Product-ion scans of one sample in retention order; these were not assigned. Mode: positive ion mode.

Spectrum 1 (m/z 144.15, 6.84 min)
144.16 [999] 115.33 [328] 77.64 [233] 117.32 [167] 91.53 [122] 127.24 [100] 128.23 [99] 117.34 [97] 90.54 [87] 51.85 [73] 105.41 [59] 142.15 [59] 118.32 [51] 89.53 [50] 126.24 [50] 116.33 [48] 65.74 [47] 103.43 [42] 141.16 [20] 90.10 [15] 144.10 [11]

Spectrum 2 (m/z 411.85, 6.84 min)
212.90 [999] 70.73 [804] 72.73 [192] 213.90 [122] 171.07 [118] 116.34 [110] 86.62 [57] 84.62 [43] 71.72 [39] 84.58 [38] 144.16 [36] 198.96 [34] 129.28 [29] 110.39 [25] 224.82 [18] 321.05 [18] 73.72 [17] 172.07 [17] 216.90 [16] 216.87 [14] 196.89 [12] 243.91 [12]

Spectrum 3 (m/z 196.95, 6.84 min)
70.73 [999] 196.95 [621] 100.48 [227] 154.09 [203] 169.07 [167] 72.73 [119] 141.23 [114] 55.84 [74] 98.48 [67] 71.72 [63] 124.32 [53] 152.13 [39] 179.98 [35] 142.23 [34] 84.62 [31] 112.33 [25] 68.73 [23] 153.08 [23] 82.63 [21] 196.89 [21] 77.64 [20] 83.61 [20]

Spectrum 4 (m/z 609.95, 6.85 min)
244.82 [999] 202.90 [848] 74.69 [815] 230.85 [756] 102.44 [616] 84.58 [547] 346.18 [479] 216.85 [445] 86.62 [367] 140.17 [336] 476.53 [277] 132.26 [245] 242.88 [240] 56.83 [160] 136.16 [130] 70.73 [122] 196.95 [122] 260.89 [120] 347.19 [112] 147.13 [108] 112.38 [107] 85.56 [106]

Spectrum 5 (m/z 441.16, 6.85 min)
70.73 [999] 228.91 [788] 211.88 [348] 183.97 [127] 167.03 [116] 125.28 [100] 229.91 [85] 309.01 [46] 86.62 [42] 194.90 [41] 71.72 [39] 212.89 [38] 343.23 [35] 326.11 [32] 263.88 [29] 110.34 [24] 87.57 [22] 212.90 [21] 169.07 [20] 122.29 [20] 139.19 [19] 196.95 [19]

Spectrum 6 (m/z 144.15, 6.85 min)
144.15 [999] 115.33 [176] 128.23 [137] 105.40 [118] 77.64 [92] 90.53 [64] 89.53 [54] 91.53 [53] 51.85 [47] 75.64 [44] 129.22 [44] 116.32 [38] 63.75 [30] 126.24 [30] 65.74 [29] 103.43 [29] 142.15 [28] 117.32 [27] 142.14 [18] 141.15 [12]

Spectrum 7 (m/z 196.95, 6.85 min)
70.73 [999] 196.95 [448] 169.07 [186] 124.32 [157] 72.73 [146] 100.48 [98] 154.09 [97] 55.84 [80] 98.48 [40] 71.72 [40] 152.13 [35] 137.19 [31] 141.23 [24] 53.85 [20] 85.57 [17] 179.99 [17] 80.56 [16] 97.50 [16] 155.08 [15] 170.07 [15] 71.69 [14] 99.48 [14]

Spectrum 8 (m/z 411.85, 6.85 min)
212.90 [999] 70.73 [683] 72.73 [341] 171.07 [155] 116.34 [119] 213.90 [99] 86.62 [64] 144.15 [61] 84.62 [37] 198.96 [35] 110.39 [29] 216.87 [29] 74.65 [26] 129.28 [25] 55.84 [21] 71.72 [20] 117.34 [19] 243.91 [19] 120.32 [18] 84.58 [17] 73.72 [14] 260.84 [12]

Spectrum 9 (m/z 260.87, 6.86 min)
136.20 [999] 70.73 [715] 107.39 [643] 155.09 [280] 98.48 [257] 260.87 [221] 154.09 [117] 91.53 [97] 137.20 [56] 232.88 [52] 147.10 [50] 77.64 [40] 119.30 [37] 108.39 [36] 113.37 [32] 187.96 [28] 71.72 [26] 68.73 [23] 156.09 [22] 96.48 [20] 153.09 [19] 118.32 [14]

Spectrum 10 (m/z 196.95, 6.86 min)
70.73 [999] 196.95 [503] 169.07 [261] 154.09 [205] 100.48 [159] 124.32 [109] 72.73 [91] 71.72 [59] 153.09 [46] 141.23 [38] 101.47 [37] 55.84 [33] 56.83 [32] 98.48 [27] 152.13 [23] 179.98 [23] 83.61 [22] 50.85 [19] 68.73 [18] 113.36 [18] 158.08 [17] 56.80 [16]

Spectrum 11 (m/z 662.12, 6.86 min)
70.73 [999] 332.12 [538] 72.73 [266] 184.95 [183] 157.09 [125] 333.12 [86] 234.84 [76] 84.58 [54] 314.02 [50] 148.11 [49] 71.72 [44] 116.34 [33] 334.13 [32] 86.62 [31] 243.87 [30] 102.44 [30] 84.62 [30] 73.72 [26] 130.22 [25] 432.02 [24] 167.03 [22] 423.90 [20]

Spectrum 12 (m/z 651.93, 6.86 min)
70.73 [999] 460.40 [500] 86.62 [322] 198.92 [223] 116.34 [140] 71.72 [111] 171.04 [106] 260.89 [104] 110.39 [98] 461.41 [97] 180.98 [96] 387.55 [89] 84.58 [82] 312.07 [80] 187.00 [76] 98.48 [57] 196.95 [53] 148.11 [52] 72.72 [51] 74.69 [49] 56.83 [48] 126.29 [46]

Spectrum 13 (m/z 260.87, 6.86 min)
136.20 [999] 70.73 [610] 107.39 [521] 155.09 [264] 260.87 [231] 98.48 [176] 154.09 [110] 91.53 [72] 137.20 [62] 147.10 [58] 113.37 [39] 77.64 [36] 232.88 [36] 108.39 [35] 119.30 [26] 71.72 [22] 156.09 [22] 187.96 [16] 105.40 [15] 99.47 [11] 79.64 [11] 153.09 [10]

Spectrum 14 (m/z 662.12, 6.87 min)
70.73 [999] 332.12 [981] 72.73 [363] 184.95 [249] 157.09 [203] 234.84 [117] 333.13 [106] 314.02 [98] 84.58 [60] 71.72 [56] 198.89 [38] 116.34 [37] 148.11 [37] 243.87 [37] 167.02 [32] 60.79 [31] 86.62 [30] 297.97 [26] 432.02 [26] 130.22 [24] 512.11 [23] 295.94 [22]

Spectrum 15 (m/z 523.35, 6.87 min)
260.87 [999] 70.73 [413] 72.73 [407] 136.20 [341] 107.39 [308] 129.28 [171] 244.86 [154] 200.93 [132] 228.87 [116] 261.88 [109] 84.62 [104] 102.44 [102] 155.09 [101] 86.62 [97] 154.09 [92] 113.37 [78] 84.58 [42] 444.16 [41] 98.48 [38] 147.10 [34] 258.84 [32] 71.72 [27]

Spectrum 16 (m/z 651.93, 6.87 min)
70.73 [999] 86.62 [387] 460.40 [385] 116.34 [192] 198.92 [173] 171.04 [144] 180.98 [139] 461.41 [138] 84.58 [120] 483.73 [109] 72.73 [75] 314.06 [70] 260.89 [68] 294.00 [63] 387.55 [63] 148.11 [61] 369.39 [60] 110.39 [56] 312.07 [55] 188.93 [54] 102.44 [51] 187.00 [48]

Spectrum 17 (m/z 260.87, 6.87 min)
136.20 [999] 70.73 [793] 107.39 [656] 98.48 [236] 155.09 [219] 260.87 [192] 91.53 [101] 154.09 [100] 137.20 [86] 77.64 [55] 113.37 [53] 119.30 [45] 147.10 [45] 108.39 [41] 232.88 [35] 71.72 [21] 96.48 [18] 68.73 [17] 187.96 [17] 153.09 [17] 105.41 [16] 79.64 [12]

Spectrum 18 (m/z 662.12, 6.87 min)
70.73 [999] 332.12 [637] 72.73 [303] 184.96 [229] 157.09 [111] 234.84 [101] 333.13 [64] 84.58 [48] 314.02 [45] 71.72 [40] 130.22 [37] 86.62 [35] 116.34 [34] 185.95 [28] 102.44 [26] 167.03 [24] 148.11 [24] 423.90 [21] 88.54 [21] 297.97 [21] 55.84 [21] 483.69 [20]

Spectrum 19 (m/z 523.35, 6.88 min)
260.87 [999] 70.73 [473] 72.73 [422] 136.20 [359] 107.39 [294] 261.88 [138] 200.93 [137] 154.09 [134] 228.87 [132] 244.85 [111] 155.09 [108] 84.62 [96] 129.28 [94] 98.48 [73] 102.44 [67] 113.37 [62] 84.58 [58] 86.62 [55] 55.84 [50] 147.10 [40] 137.20 [38] 232.88 [33]

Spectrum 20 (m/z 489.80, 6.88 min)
70.73 [999] 120.32 [370] 243.87 [289] 216.90 [286] 341.21 [248] 244.87 [190] 98.48 [121] 147.13 [88] 130.22 [67] 342.22 [59] 84.58 [49] 217.91 [47] 86.62 [41] 489.80 [40] 121.32 [39] 71.72 [35] 126.25 [29] 84.62 [29] 245.87 [24] 72.73 [21] 110.39 [19] 129.28 [18]

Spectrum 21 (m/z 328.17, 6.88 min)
86.62 [999] 72.73 [752] 116.34 [734] 185.03 [575] 70.73 [530] 84.58 [101] 69.74 [95] 55.84 [95] 186.03 [54] 117.34 [46] 130.22 [44] 212.94 [43] 87.61 [40] 148.11 [32] 102.44 [30] 71.72 [29] 228.91 [25] 157.09 [24] 73.72 [23] 129.28 [19] 84.62 [18] 57.83 [18]

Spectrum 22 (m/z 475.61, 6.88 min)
72.73 [999] 84.58 [378] 242.88 [339] 70.73 [292] 213.90 [291] 86.62 [232] 243.83 [209] 102.44 [156] 87.57 [152] 215.87 [118] 132.26 [107] 216.87 [106] 136.17 [105] 144.15 [102] 196.91 [101] 169.03 [98] 55.84 [90] 73.72 [82] 326.07 [64] 411.82 [63] 87.61 [60] 70.69 [58]

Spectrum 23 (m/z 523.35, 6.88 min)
260.87 [999] 72.73 [252] 70.73 [221] 200.93 [161] 136.20 [153] 107.39 [147] 261.88 [143] 244.85 [139] 228.87 [112] 129.28 [92] 155.09 [57] 154.09 [50] 102.44 [47] 84.62 [41] 86.62 [31] 523.35 [25] 98.48 [25] 84.58 [21] 113.37 [20] 119.30 [18] 55.84 [18] 108.39 [14]

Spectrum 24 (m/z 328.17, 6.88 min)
86.62 [999] 116.34 [879] 72.73 [726] 185.03 [659] 70.73 [480] 55.84 [111] 186.03 [79] 69.74 [75] 84.58 [67] 87.61 [65] 212.94 [63] 117.34 [49] 228.91 [44] 130.22 [26] 148.11 [23] 157.09 [20] 129.28 [20] 71.72 [18] 110.39 [17] 57.83 [15] 73.72 [15] 84.62 [13]

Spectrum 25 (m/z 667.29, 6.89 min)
243.87 [999] 220.87 [660] 110.39 [472] 70.73 [350] 667.29 [300] 175.98 [265] 248.84 [242] 419.88 [242] 391.61 [216] 305.97 [190] 147.13 [168] 166.01 [106] 244.87 [84] 84.58 [70] 420.89 [66] 221.87 [60] 130.22 [57] 392.62 [45] 226.86 [38] 306.98 [38] 222.84 [33] 249.84 [33]

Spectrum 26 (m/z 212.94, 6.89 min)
212.88 [999] 169.01 [501] 115.33 [444] 70.73 [369] 170.01 [337] 86.62 [325] 197.89 [300] 144.15 [164] 143.15 [161] 145.16 [142] 57.83 [135] 167.07 [129] 84.58 [120] 143.14 [117] 125.27 [113] 71.72 [110] 115.37 [107] 194.90 [107] 137.20 [88] 157.13 [88] 77.64 [85] 132.20 [85]

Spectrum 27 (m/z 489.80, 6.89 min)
70.73 [999] 120.32 [383] 216.90 [370] 341.21 [266] 244.87 [259] 243.87 [210] 342.21 [84] 147.13 [80] 86.62 [77] 130.22 [67] 98.48 [65] 489.80 [50] 71.72 [48] 126.25 [39] 84.58 [36] 245.87 [31] 217.91 [26] 121.32 [26] 84.62 [25] 101.46 [19] 110.39 [18] 210.93 [18]

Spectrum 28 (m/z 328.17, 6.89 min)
116.34 [999] 185.03 [925] 86.62 [799] 72.73 [447] 70.73 [223] 212.94 [162] 186.03 [97] 84.58 [47] 228.91 [46] 117.34 [39] 102.44 [36] 69.74 [35] 130.22 [33] 87.61 [31] 55.84 [27] 148.11 [20] 73.72 [18] 157.17 [17] 213.94 [15] 60.79 [11] 157.09 [11] 110.39 [10]

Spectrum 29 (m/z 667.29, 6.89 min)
243.87 [999] 220.87 [583] 110.39 [480] 70.73 [380] 175.98 [331] 248.84 [277] 667.29 [206] 419.88 [173] 305.97 [162] 147.13 [156] 391.61 [143] 244.87 [104] 130.22 [101] 84.58 [79] 86.62 [64] 166.01 [56] 392.62 [48] 221.87 [45] 203.88 [39] 226.86 [39] 176.98 [38] 420.89 [30]

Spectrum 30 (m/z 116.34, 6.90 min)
70.73 [999] 66.70 [139] 116.34 [69]

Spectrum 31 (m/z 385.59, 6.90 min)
70.73 [999] 285.97 [291] 183.02 [205] 210.93 [181] 196.95 [173] 72.73 [144] 86.62 [138] 169.07 [136] 110.39 [80] 188.97 [70] 84.58 [49] 55.84 [47] 71.72 [42] 286.97 [42] 184.02 [35] 126.25 [28] 84.62 [24] 385.59 [23] 197.95 [19] 102.44 [18] 56.83 [17] 101.46 [17]

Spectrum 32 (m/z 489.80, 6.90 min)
70.73 [999] 120.32 [411] 216.90 [311] 243.87 [254] 341.21 [220] 244.87 [197] 147.13 [100] 86.62 [97] 130.22 [62] 84.58 [62] 217.90 [47] 489.80 [47] 126.25 [44] 71.72 [43] 121.32 [32] 98.48 [32] 342.22 [28] 84.62 [28] 56.83 [23] 72.73 [19] 228.85 [19] 101.46 [18]

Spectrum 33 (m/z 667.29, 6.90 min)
243.87 [999] 220.87 [396] 667.29 [286] 110.39 [212] 70.73 [192] 248.84 [146] 419.88 [129] 175.98 [112] 305.97 [102] 391.61 [90] 147.13 [85] 244.87 [81] 130.22 [64] 136.19 [54] 221.87 [49] 420.89 [38] 166.01 [36] 84.58 [31] 102.44 [26] 392.62 [24] 226.86 [18] 111.39 [17]

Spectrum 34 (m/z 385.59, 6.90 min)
70.73 [999] 285.97 [233] 72.73 [196] 183.02 [180] 196.95 [168] 210.93 [144] 169.07 [124] 86.62 [121] 71.72 [91] 188.97 [67] 110.39 [47] 55.84 [35] 84.58 [29] 314.54 [26] 286.97 [25] 84.62 [24] 197.95 [22] 170.07 [19] 120.32 [18] 385.59 [18] 101.46 [17] 98.48 [16]

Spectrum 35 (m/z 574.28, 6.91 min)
229.86 [999] 70.73 [459] 86.62 [234] 242.88 [228] 72.73 [179] 214.91 [149] 102.44 [85] 230.87 [80] 84.58 [72] 133.21 [42] 129.24 [33] 212.87 [31] 329.14 [29] 243.88 [24] 170.05 [24] 71.72 [22] 196.95 [19] 110.39 [18] 342.23 [15] 224.88 [15] 215.91 [14] 84.62 [12]

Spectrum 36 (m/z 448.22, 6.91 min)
70.73 [999] 86.62 [478] 104.42 [298] 183.02 [269] 72.73 [223] 210.93 [203] 200.93 [189] 316.08 [183] 228.85 [180] 200.91 [156] 84.58 [143] 102.44 [127] 56.83 [127] 61.75 [114] 218.90 [101] 228.87 [99] 342.21 [90] 110.39 [87] 180.98 [72] 147.13 [48] 130.22 [48] 136.19 [47]

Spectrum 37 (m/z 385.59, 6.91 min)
70.73 [999] 285.97 [519] 196.95 [375] 183.02 [320] 169.07 [313] 210.93 [304] 72.73 [243] 86.62 [179] 188.97 [127] 110.39 [74] 286.97 [70] 71.72 [40] 314.54 [38] 98.48 [35] 184.02 [35] 126.25 [34] 197.95 [28] 84.58 [27] 385.59 [27] 55.84 [26] 211.93 [25] 243.91 [23]

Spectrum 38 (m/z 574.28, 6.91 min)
229.86 [999] 70.73 [405] 242.88 [200] 86.62 [194] 72.73 [159] 214.91 [148] 230.87 [77] 102.44 [74] 212.86 [46] 329.14 [43] 133.21 [34] 243.88 [33] 84.58 [33] 196.95 [25] 342.23 [22] 71.72 [22] 215.92 [19] 224.88 [18] 170.05 [17] 129.24 [15] 116.34 [14] 216.89 [12]

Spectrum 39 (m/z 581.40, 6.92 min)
70.73 [999] 56.83 [778] 228.91 [724] 120.29 [510] 74.69 [448] 130.25 [360] 148.09 [240] 376.46 [218] 332.10 [151] 125.27 [144] 350.22 [137] 229.91 [112] 258.82 [106] 184.95 [104] 110.39 [97] 141.16 [93] 516.24 [91] 314.06 [85] 112.38 [82] 84.58 [81] 86.62 [78] 312.07 [74]

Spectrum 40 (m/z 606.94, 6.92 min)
243.87 [999] 70.73 [996] 606.94 [259] 196.95 [217] 147.13 [195] 136.20 [185] 72.73 [147] 130.22 [140] 169.07 [116] 244.87 [114] 407.74 [107] 506.04 [73] 84.58 [62] 98.48 [60] 260.87 [52] 86.62 [49] 232.88 [37] 360.34 [36] 226.86 [32] 197.95 [30] 101.46 [29] 458.37 [29]

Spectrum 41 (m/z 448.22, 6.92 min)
70.73 [999] 86.62 [528] 72.73 [341] 104.42 [290] 316.08 [220] 200.93 [218] 84.58 [204] 183.02 [199] 210.93 [178] 218.90 [177] 61.75 [166] 56.83 [147] 228.85 [143] 200.91 [137] 228.87 [107] 342.22 [97] 102.44 [94] 132.26 [84] 147.13 [65] 130.22 [64] 71.72 [58] 98.48 [57]

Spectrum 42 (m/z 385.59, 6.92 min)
70.73 [999] 285.97 [615] 196.95 [419] 169.07 [332] 210.93 [285] 183.02 [270] 72.73 [211] 86.62 [194] 188.97 [157] 110.39 [81] 286.97 [69] 211.93 [39] 197.95 [39] 71.72 [36] 101.46 [35] 98.48 [31] 385.59 [29] 314.54 [28] 184.02 [27] 126.25 [27] 170.07 [25] 55.84 [23]

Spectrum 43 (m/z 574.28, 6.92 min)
229.86 [999] 70.73 [379] 242.88 [180] 86.62 [167] 72.73 [164] 214.91 [101] 230.87 [94] 102.44 [84] 212.87 [56] 133.21 [49] 84.58 [48] 329.14 [33] 196.95 [28] 129.24 [27] 243.88 [20] 170.05 [20] 224.88 [19] 55.85 [14] 73.72 [13] 87.61 [13] 71.72 [12] 116.34 [11]

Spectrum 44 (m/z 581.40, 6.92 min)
56.83 [999] 70.73 [750] 120.29 [699] 228.91 [699] 74.69 [405] 148.09 [275] 130.25 [204] 332.10 [139] 376.46 [134] 184.95 [124] 202.91 [106] 71.72 [88] 175.01 [86] 258.82 [82] 229.91 [77] 125.28 [71] 139.19 [70] 98.48 [59] 141.16 [55] 516.24 [53] 112.38 [49] 113.37 [48]

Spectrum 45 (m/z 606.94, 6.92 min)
243.87 [999] 70.73 [862] 606.93 [286] 136.20 [232] 196.95 [210] 72.73 [117] 147.13 [114] 169.07 [107] 130.22 [97] 244.87 [76] 407.74 [63] 506.04 [58] 260.87 [53] 98.48 [40] 232.88 [36] 360.34 [35] 71.72 [33] 84.58 [31] 119.30 [31] 507.06 [21] 126.25 [20] 197.95 [18]

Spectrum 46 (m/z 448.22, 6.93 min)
70.73 [999] 86.62 [436] 72.73 [303] 104.42 [285] 210.93 [250] 183.02 [221] 200.93 [219] 218.90 [204] 316.08 [200] 228.85 [199] 228.87 [194] 61.75 [171] 200.91 [152] 84.58 [146] 102.44 [101] 342.21 [87] 130.22 [71] 56.83 [71] 132.26 [63] 180.98 [57] 136.19 [52] 71.72 [48]

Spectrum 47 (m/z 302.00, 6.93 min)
70.73 [999] 72.73 [246] 86.62 [125] 84.58 [105] 136.20 [104] 130.22 [74] 55.84 [71] 91.53 [53] 71.72 [45] 169.07 [42] 56.83 [36] 57.83 [34] 107.39 [30] 157.13 [27] 147.13 [26] 84.62 [19] 116.34 [18] 196.95 [17] 98.48 [15] 232.88 [13] 130.23 [12]

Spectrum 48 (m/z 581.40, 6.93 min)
228.91 [999] 120.29 [684] 56.83 [553] 148.09 [363] 70.73 [213] 74.69 [149] 332.10 [140] 376.46 [127] 350.22 [127] 258.82 [86] 229.91 [85] 130.25 [77] 184.96 [72] 202.91 [72] 244.84 [50] 267.89 [46] 312.07 [43] 266.89 [35] 175.01 [35] 121.28 [35] 516.24 [33] 167.03 [27]

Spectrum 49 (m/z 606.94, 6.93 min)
243.87 [999] 70.73 [875] 606.94 [254] 196.95 [230] 136.20 [205] 72.73 [178] 147.13 [146] 169.07 [144] 130.22 [134] 244.87 [120] 98.48 [68] 407.74 [64] 506.04 [49] 360.34 [46] 71.72 [35] 260.87 [29] 226.86 [28] 197.95 [27] 84.58 [26] 232.88 [24] 119.30 [21] 245.88 [19]

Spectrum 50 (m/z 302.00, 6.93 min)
70.73 [999] 72.73 [216] 84.58 [144] 86.62 [100] 136.20 [87] 130.22 [53] 55.84 [49] 71.72 [42] 169.07 [35] 57.83 [28] 147.13 [24] 91.53 [23] 107.39 [22] 98.48 [21] 56.83 [17] 232.88 [14] 73.72 [12] 130.23 [12] 84.62 [12] 226.86 [11] 157.13 [10]

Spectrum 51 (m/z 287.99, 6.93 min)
86.62 [999] 70.73 [195] 69.74 [116] 72.73 [103] 129.28 [94] 129.75 [73] 175.01 [71] 118.34 [60] 56.83 [60] 74.69 [54] 84.58 [49] 87.61 [42] 120.32 [42] 171.04 [31] 143.20 [21] 157.09 [19] 130.25 [15] 55.84 [15] 103.43 [15] 184.95 [14] 98.97 [13] 228.91 [10]

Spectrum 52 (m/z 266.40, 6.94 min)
120.32 [999] 77.64 [340] 121.32 [340] 56.83 [329] 74.69 [292] 86.62 [286] 84.62 [256] 70.73 [238] 84.58 [203] 98.51 [199] 71.72 [194] 146.12 [192] 136.17 [153] 78.64 [144] 116.34 [144] 91.05 [137] 220.92 [135] 126.29 [128] 140.15 [123] 104.43 [119] 79.64 [117] 155.10 [117]

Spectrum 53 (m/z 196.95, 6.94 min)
196.95 [999] 70.73 [881] 72.73 [513] 169.07 [480] 98.48 [309] 124.32 [205] 154.09 [181] 141.23 [150] 100.48 [138] 71.72 [32] 170.07 [29] 55.84 [28] 179.98 [27] 155.09 [22] 152.13 [20] 127.28 [19] 73.72 [16] 153.09 [16] 142.23 [14] 99.47 [14] 125.32 [13] 57.79 [12]

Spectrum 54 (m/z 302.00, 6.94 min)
70.73 [999] 72.73 [273] 84.58 [170] 136.20 [118] 86.62 [95] 130.22 [66] 55.84 [57] 71.72 [47] 169.07 [35] 147.13 [31] 98.48 [29] 157.13 [18] 232.88 [17] 56.83 [17] 91.53 [17] 196.95 [16] 101.46 [13] 107.39 [13] 137.20 [12] 115.37 [12] 73.72 [11] 226.86 [11]

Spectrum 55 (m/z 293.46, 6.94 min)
70.73 [999] 120.32 [480] 136.20 [477] 91.53 [347] 84.62 [340] 61.75 [209] 56.83 [173] 119.30 [156] 84.58 [147] 130.23 [130] 129.28 [116] 86.62 [108] 105.41 [108] 115.33 [100] 77.64 [95] 110.39 [85] 160.03 [82] 146.12 [53] 163.05 [51] 172.98 [51] 155.07 [47] 144.16 [45]

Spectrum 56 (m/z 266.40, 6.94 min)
70.73 [999] 121.32 [697] 120.32 [409] 74.69 [365] 84.62 [339] 110.39 [324] 69.74 [277] 105.40 [259] 86.62 [197] 72.72 [181] 103.43 [171] 106.40 [171] 146.12 [155] 57.81 [153] 175.95 [135] 104.43 [124] 92.53 [119] 93.51 [116] 152.08 [109] 171.00 [98] 142.15 [96] 205.88 [85]

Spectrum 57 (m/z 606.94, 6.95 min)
243.87 [999] 70.73 [390] 196.95 [225] 606.94 [204] 136.20 [133] 244.87 [127] 147.13 [110] 169.07 [81] 130.22 [75] 72.73 [56] 260.87 [48] 360.34 [38] 407.74 [36] 506.04 [30] 98.48 [28] 232.88 [23] 226.86 [23] 197.95 [22] 71.72 [13] 119.30 [11] 84.58 [11] 86.62 [10]

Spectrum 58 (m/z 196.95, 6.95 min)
70.73 [999] 196.95 [537] 72.73 [386] 169.07 [275] 154.09 [226] 98.48 [219] 124.32 [133] 141.23 [127] 100.48 [120] 55.84 [53] 71.72 [35] 153.08 [33] 170.07 [27] 68.73 [25] 73.72 [23] 155.09 [21] 84.57 [20] 127.27 [17] 57.79 [15] 125.27 [15] 137.19 [15] 179.99 [13]

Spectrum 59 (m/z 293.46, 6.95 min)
70.73 [999] 120.32 [487] 84.62 [406] 136.20 [388] 86.62 [267] 84.58 [186] 129.28 [174] 65.74 [157] 91.53 [140] 72.73 [111] 119.30 [103] 61.75 [102] 74.69 [100] 107.39 [99] 75.68 [94] 105.41 [92] 144.15 [73] 185.95 [60] 221.84 [55] 167.02 [54] 264.93 [48] 147.17 [47]

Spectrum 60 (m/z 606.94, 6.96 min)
243.87 [999] 70.73 [368] 196.95 [256] 606.94 [164] 244.87 [150] 136.20 [138] 169.07 [120] 147.13 [108] 130.22 [59] 260.87 [56] 72.73 [56] 360.34 [48] 407.74 [44] 232.88 [33] 197.95 [26] 506.04 [26] 226.86 [23] 98.48 [21] 287.99 [15] 137.20 [14] 71.72 [14] 126.25 [13]

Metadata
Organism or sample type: Pseudomonas aeruginosa
Instrument: timsTOF Pro
Sample: material: bacterial cell pellet; strain: isolate MHH16050; method: reversed-phase C18 LC-MS, ESI positive, timsTOF Pro; time: grown to OD600 about 2; extract: methanol; medium: LB medium
Title: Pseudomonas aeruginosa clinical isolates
